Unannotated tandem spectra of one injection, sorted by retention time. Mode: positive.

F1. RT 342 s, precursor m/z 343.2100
83.086; 4
84.042; 6
95.087; 5
114.088; 4
120.084; 4
126.989; 5
131.062; 4
147.084; 9
159.094; 4
166.098; 6
170.062; 6
176.148; 5
181.075; 5
183.174; 9
187.083; 4
210.099; 4
222.031; 4
225.124; 10
241.098; 4
243.147; 57
244.136; 4
244.156; 11
256.118; 6
257.102; 4
257.150; 5
261.060; 4
261.152; 24
261.164; 100
262.138; 4
262.166; 19
285.011; 4
298.152; 4
298.223; 4
305.259; 5
308.145; 5
325.141; 5

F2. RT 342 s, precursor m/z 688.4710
97.037; 36
131.090; 38
183.069; 31
183.143; 34
226.101; 31
325.111; 33
330.099; 44
338.240; 41
354.045; 31
387.824; 46
389.075; 39
411.220; 34
412.078; 34
416.196; 49
417.056; 39
439.381; 38
449.324; 33
480.766; 33
507.159; 41
526.368; 46
534.039; 79
540.064; 33
548.959; 54
566.464; 54
580.036; 34
581.281; 100
596.276; 54
602.426; 33
604.742; 61
629.243; 41
630.465; 33
638.203; 41
646.875; 39
647.165; 38
661.742; 82
671.122; 49

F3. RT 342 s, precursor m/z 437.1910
81.074; 20
89.065; 19
112.071; 9
115.092; 12
115.097; 9
125.984; 11
138.091; 10
139.079; 11
159.103; 13
207.044; 10
207.069; 13
223.151; 14
235.063; 10
242.968; 10
249.116; 10
257.007; 13
267.126; 100
276.151; 11
290.055; 11
292.061; 13
303.053; 12
303.148; 15
305.145; 10
325.132; 12
337.212; 10
340.239; 10
342.160; 15
347.211; 10
348.194; 16
362.856; 14
392.032; 10
396.156; 69
418.129; 21
419.252; 10
419.341; 10
437.197; 37

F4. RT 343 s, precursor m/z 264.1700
55.061; 6
79.009; 6
79.051; 6
95.030; 6
95.085; 7
108.089; 8
109.064; 7
109.074; 8
111.086; 9
112.047; 12
112.057; 8
125.069; 13
129.070; 6
132.907; 6
137.099; 18
137.112; 11
138.064; 8
139.122; 9
143.084; 6
147.909; 7
149.022; 8
161.042; 10
164.988; 9
165.022; 13
165.100; 9
166.143; 7
177.041; 14
181.022; 6
182.127; 100
183.034; 6
208.110; 6
210.118; 6
222.054; 13
224.143; 7
249.119; 15
264.174; 53

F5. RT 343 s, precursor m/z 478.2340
114.099; 22
115.093; 28
184.163; 28
185.120; 27
187.010; 21
209.139; 25
229.052; 25
234.126; 44
246.087; 22
257.188; 27
260.136; 28
265.099; 47
265.113; 56
268.723; 33
283.094; 29
285.133; 27
295.245; 34
296.110; 38
300.262; 24
324.760; 26
331.196; 27
334.159; 22
361.250; 26
361.275; 22
364.749; 25
366.742; 22
379.196; 24
414.206; 22
419.202; 26
433.126; 53
437.311; 26
460.312; 22
461.255; 26
461.295; 26
461.339; 26
478.238; 100

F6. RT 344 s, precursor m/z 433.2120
80.947; 36
136.053; 48
155.034; 43
155.132; 45
163.071; 40
169.132; 100
171.067; 40
185.005; 45
197.050; 34
202.089; 43
213.191; 34
228.180; 52
229.163; 34
231.153; 55
231.179; 34
246.090; 69
268.041; 36
275.176; 40
276.131; 40
290.168; 34
291.092; 55
301.055; 57
311.829; 38
316.178; 34
316.973; 34
346.172; 43
349.211; 34
351.139; 34
351.238; 41
362.219; 45
382.797; 43
392.145; 34
393.239; 88
397.192; 34
415.083; 45

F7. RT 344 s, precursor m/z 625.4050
171.006; 36
258.062; 44
270.118; 36
301.082; 41
310.157; 47
315.108; 58
320.670; 36
325.093; 54
377.144; 46
386.919; 34
399.251; 34
411.079; 36
424.037; 41
447.687; 39
477.211; 36
480.246; 39
487.884; 51
537.219; 41
545.008; 36
562.396; 51
568.418; 47
568.909; 41
572.691; 78
573.785; 46
581.161; 42
585.245; 37
591.893; 42
595.203; 51
607.192; 100
611.406; 78
618.384; 41

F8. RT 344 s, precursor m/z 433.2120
114.086; 22
114.093; 42
125.111; 51
152.119; 24
163.106; 23
184.139; 44
186.144; 24
207.066; 75
212.136; 30
215.151; 40
217.063; 31
223.091; 46
229.050; 100
229.062; 68
234.198; 23
241.068; 24
253.008; 24
263.076; 38
278.165; 23
286.197; 53
287.823; 31
301.062; 24
306.134; 41
311.259; 23
319.113; 28
352.164; 69
356.164; 23
373.062; 33
374.197; 24
376.185; 30
382.411; 23
408.213; 26
415.252; 28
415.270; 23
431.512; 74

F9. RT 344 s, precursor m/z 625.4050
191.110; 38
215.102; 44
269.165; 39
277.158; 38
277.240; 58
302.083; 36
317.081; 44
333.185; 61
347.188; 38
349.172; 39
361.026; 33
383.204; 45
417.489; 42
429.253; 48
438.666; 38
446.177; 53
451.271; 33
453.283; 58
454.162; 38
458.539; 38
474.496; 39
487.168; 53
497.589; 53
507.127; 33
521.261; 64
534.855; 39
575.881; 34
576.196; 56
585.144; 34
600.403; 52
602.490; 41
603.800; 100
605.396; 38
611.272; 97
613.696; 45
617.451; 36

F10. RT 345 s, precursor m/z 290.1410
96.993; 14
105.040; 16
108.046; 12
109.061; 17
116.069; 20
119.082; 11
120.964; 14
121.074; 14
130.047; 16
135.118; 14
138.096; 12
139.029; 12
147.084; 15
150.060; 14
152.067; 15
162.101; 12
163.917; 16
167.088; 12
187.073; 13
192.074; 12
194.001; 12
203.092; 32
203.150; 30
221.165; 13
227.109; 16
231.119; 23
231.856; 12
242.081; 23
244.157; 12
244.183; 18
246.128; 15
247.135; 11
272.237; 100
272.251; 46
273.207; 15
276.786; 16

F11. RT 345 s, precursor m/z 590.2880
99.043; 28
111.042; 42
142.146; 44
175.103; 40
181.098; 37
277.060; 33
295.203; 29
301.079; 36
323.154; 59
325.875; 37
374.155; 47
447.361; 38
451.330; 37
489.376; 33
544.270; 29
546.309; 31
551.663; 27
555.850; 69
568.285; 69
570.655; 42
572.724; 27
574.247; 100
575.877; 35
582.647; 28

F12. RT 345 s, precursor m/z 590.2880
186.128; 34
205.119; 34
213.173; 43
263.091; 36
277.148; 34
279.220; 40
283.129; 34
285.099; 34
301.071; 45
335.108; 50
348.165; 43
349.800; 41
376.008; 50
387.142; 36
398.050; 50
442.845; 36
443.660; 41
448.213; 34
487.233; 50
506.030; 100
515.387; 86
526.305; 41
527.371; 41
531.112; 38
541.724; 43
543.990; 40
549.408; 36
562.763; 40
569.838; 52
574.227; 36
575.405; 47

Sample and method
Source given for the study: cover crops
Preparation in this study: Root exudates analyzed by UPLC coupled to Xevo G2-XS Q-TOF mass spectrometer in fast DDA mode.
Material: root exudate
Project: CoverCrop RootExudates LCMS/MS DDA
